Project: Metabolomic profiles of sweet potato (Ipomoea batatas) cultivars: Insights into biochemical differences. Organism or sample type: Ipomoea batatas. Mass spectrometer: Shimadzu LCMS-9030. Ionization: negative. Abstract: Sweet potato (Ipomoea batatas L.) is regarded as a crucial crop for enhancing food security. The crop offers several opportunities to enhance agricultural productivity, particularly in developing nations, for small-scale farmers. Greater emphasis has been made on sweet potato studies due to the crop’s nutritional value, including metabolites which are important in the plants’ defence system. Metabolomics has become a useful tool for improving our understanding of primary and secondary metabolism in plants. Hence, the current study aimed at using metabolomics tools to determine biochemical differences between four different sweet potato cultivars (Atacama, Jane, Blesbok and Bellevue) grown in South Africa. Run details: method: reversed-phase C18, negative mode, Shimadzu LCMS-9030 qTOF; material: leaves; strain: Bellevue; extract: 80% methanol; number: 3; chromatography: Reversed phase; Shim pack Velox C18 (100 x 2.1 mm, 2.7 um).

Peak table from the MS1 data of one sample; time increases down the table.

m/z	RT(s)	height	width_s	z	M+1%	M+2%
558.0649	242	1.6e3	5	1	47	-
621.1476	242	1.1e3	7	1	46	-
597.2204	242	3.1e3	7	-	-	-
519.1205	242	3.1e3	4	-	-	-
679.2633	242	2.3e3	9	-	-	-
239.1291	242	2.0e3	5	-	-	-
509.2172	242	1.6e3	3	-	-	-
523.2678	242	1.5e3	5	-	-	-
515.7180	242	1.1e3	5	-	-	-
591.2637	242	1.1e3	2	-	-	-
617.2198	242	1.1e3	5	-	-	-
515.4373	242	1.0e3	3	-	-	-
515.5472	242	1.0e3	2	-	-	-
841.2584	242	2.5e3	4	1	51	-
451.1647	242	2.5e3	10	-	-	-
546.1742	242	2.0e3	6	-	-	-
543.2100	242	1.6e3	5	-	-	-
769.1645	242	1.4e3	5	1	46	-
309.1017	242	1.3e3	5	-	-	-
547.1469	242	1.2e3	5	-	-	-
516.6153	242	1.2e3	3	-	-	-
397.1509	242	9.9e2	9	-	-	-
685.2173	242	9.9e2	4	-	-	-
853.2230	242	9.1e2	5	-	-	-
537.1027	243	3.8e3	17	1	34	-
476.2590	243	2.0e3	5	-	-	-
677.2804	243	2.0e3	4	-	-	-
441.1772	243	1.4e3	8	-	-	-
338.0729	243	1.3e3	5	-	-	-
515.3525	243	1.2e3	1	-	-	-
432.1828	243	1.1e3	5	-	-	-
352.9999	243	1.1e3	2	-	-	-
259.1191	243	9.8e2	4	-	-	-
547.1775	243	1.9e3	2	-	-	-
611.1793	243	1.4e3	7	-	-	-
665.1609	243	9.9e2	6	-	-	-
512.0954	243	9.1e2	4	-	-	-
515.6255	243	1.7e3	4	-	-	-
597.3881	243	1.6e3	4	-	-	-
515.7789	243	1.2e3	2	-	-	-
